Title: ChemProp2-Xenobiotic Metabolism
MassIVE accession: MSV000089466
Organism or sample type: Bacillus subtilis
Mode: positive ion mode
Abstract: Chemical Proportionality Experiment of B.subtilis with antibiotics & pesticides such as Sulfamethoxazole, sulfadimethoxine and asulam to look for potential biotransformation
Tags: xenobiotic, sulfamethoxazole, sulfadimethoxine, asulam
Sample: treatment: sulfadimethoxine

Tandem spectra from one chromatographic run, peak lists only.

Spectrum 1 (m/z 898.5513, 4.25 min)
mz,intensity
74.097,100
132.056,3
147.186,21
159.944,3
183.163,86
184.166,5
185.159,67
186.163,5
259.009,3
280.830,3
294.225,10
403.291,23
405.288,21
407.287,4

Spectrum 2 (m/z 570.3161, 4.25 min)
mz,intensity
57.071,2
74.097,74
96.079,13
132.055,100
134.052,24
147.186,3
183.162,8
185.159,4
205.144,8
207.142,3
221.187,8
241.121,5
243.117,3
303.317,2
337.255,2

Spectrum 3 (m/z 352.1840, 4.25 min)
mz,intensity
74.097,100
96.079,17
132.055,44
134.052,19
151.004,6
303.313,7
303.344,8

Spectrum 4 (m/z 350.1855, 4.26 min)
mz,intensity
68.073,5
74.097,100
91.055,6
96.079,19
106.143,5
132.055,63
207.158,5
211.938,6

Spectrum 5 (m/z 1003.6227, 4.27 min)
mz,intensity
74.097,60
147.186,16
183.162,100
185.159,26
292.228,5
294.225,3
401.294,24
403.291,29
405.288,4

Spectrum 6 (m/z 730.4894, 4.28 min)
mz,intensity
74.097,100
147.186,13
183.162,87
185.159,17
292.228,4
401.294,2
403.292,2

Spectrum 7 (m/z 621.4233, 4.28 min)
mz,intensity
74.097,100
147.186,10
183.162,54
185.159,13

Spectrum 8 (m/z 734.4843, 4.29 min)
mz,intensity
74.097,100
75.100,2
147.186,13
183.162,54
184.166,3
185.159,49
294.225,3
296.222,2

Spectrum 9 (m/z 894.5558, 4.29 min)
mz,intensity
74.097,81
147.186,17
183.162,100
184.166,2
185.159,32
217.777,5
292.228,6
294.226,5
401.294,16
403.291,23
405.288,5

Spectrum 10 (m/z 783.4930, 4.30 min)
mz,intensity
74.097,96
127.967,2
147.186,15
183.162,100
185.159,18
292.229,5
294.223,3
303.351,2
401.295,11
403.292,9

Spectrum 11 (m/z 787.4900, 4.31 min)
mz,intensity
74.097,100
132.056,7
147.186,16
156.059,4
182.116,4
183.163,80
184.167,3
185.159,59
294.228,5
303.330,12
403.292,10
405.288,6

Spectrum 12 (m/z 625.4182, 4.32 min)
mz,intensity
70.066,5
74.097,100
75.100,3
147.186,10
183.163,23
184.166,3
185.159,33

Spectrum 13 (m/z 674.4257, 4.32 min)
mz,intensity
74.097,100
101.060,19
147.186,15
183.162,81
185.159,14
224.867,3
292.228,3
294.224,2

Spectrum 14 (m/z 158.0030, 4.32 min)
mz,intensity
72.081,4
78.998,12
97.008,31
102.092,2
106.992,29
113.060,6
125.003,100
130.008,3
148.019,5

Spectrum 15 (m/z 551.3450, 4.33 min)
mz,intensity
70.066,100
116.071,2
229.155,13
323.195,7
326.208,6
410.674,2

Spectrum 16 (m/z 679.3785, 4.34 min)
mz,intensity
74.097,65
96.079,8
132.055,100
134.052,19
147.186,4
183.163,22
184.166,2
185.159,7
205.144,16
241.121,15
243.119,7
303.345,3
350.188,7
352.184,6

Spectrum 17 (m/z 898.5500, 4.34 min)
mz,intensity
74.097,100
75.100,3
102.867,2
132.055,4
147.186,19
166.818,2
183.162,68
184.165,4
185.159,60
186.163,3
224.070,3
224.090,4
292.227,3
294.224,5
403.290,17
405.288,21
407.286,4
855.574,3

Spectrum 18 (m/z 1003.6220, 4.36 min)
mz,intensity
74.097,61
147.186,14
183.162,100
185.159,30
292.227,6
294.225,5
401.294,27
403.292,31
405.289,6

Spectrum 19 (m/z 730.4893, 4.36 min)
mz,intensity
74.097,100
147.186,13
183.162,88
185.159,17
292.228,4
294.226,2
401.294,2
403.292,2

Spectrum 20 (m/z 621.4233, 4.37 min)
mz,intensity
74.097,100
147.186,10
183.162,50
185.159,12

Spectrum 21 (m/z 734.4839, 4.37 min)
mz,intensity
74.097,100
75.101,3
147.186,12
183.162,45
184.165,3
185.159,45
294.225,3

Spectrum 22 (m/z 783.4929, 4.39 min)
mz,intensity
74.097,82
147.186,14
183.162,100
185.160,18
220.879,6
292.228,8
294.222,3
401.294,10
403.292,9

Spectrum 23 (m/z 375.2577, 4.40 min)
mz,intensity
57.071,9
74.097,100
75.100,23
128.917,2
219.278,10
271.161,2
303.343,3

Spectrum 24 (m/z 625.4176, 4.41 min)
mz,intensity
74.097,100
75.100,3
147.186,10
183.163,26
184.166,3
185.159,34

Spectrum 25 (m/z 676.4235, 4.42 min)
mz,intensity
59.050,19
74.097,100
75.100,2
117.091,3
147.186,14
183.162,61
185.159,29
294.224,3
303.333,5

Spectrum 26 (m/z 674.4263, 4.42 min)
mz,intensity
57.034,8
59.050,100
74.097,58
115.076,3
117.091,23
147.186,7
175.133,6
183.162,43
185.159,10
219.816,4

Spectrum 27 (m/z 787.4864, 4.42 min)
mz,intensity
74.097,100
77.113,4
132.055,8
147.186,16
160.952,4
183.163,72
184.166,6
185.159,55
294.223,7
303.331,5
403.292,12
405.289,6
493.343,5
778.197,4

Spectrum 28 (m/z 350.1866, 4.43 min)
mz,intensity
74.097,100
96.079,21
106.863,5
122.837,5
132.055,61
170.030,6
187.094,7
205.044,6
250.296,5
298.297,6
303.341,10

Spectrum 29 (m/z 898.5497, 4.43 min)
mz,intensity
74.097,100
75.101,4
132.055,4
147.186,22
183.163,74
184.164,7
185.160,72
186.162,4
214.247,3
294.225,10
303.338,6
401.294,5
403.293,18
405.289,20
407.286,3
796.578,3

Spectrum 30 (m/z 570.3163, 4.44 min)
mz,intensity
74.097,66
83.869,2
96.079,10
100.044,2
132.055,100
134.052,24
147.185,5
183.162,9
205.143,6
207.113,3
207.142,2
241.121,6
243.120,4
268.123,2
303.321,5
303.354,3
440.455,2
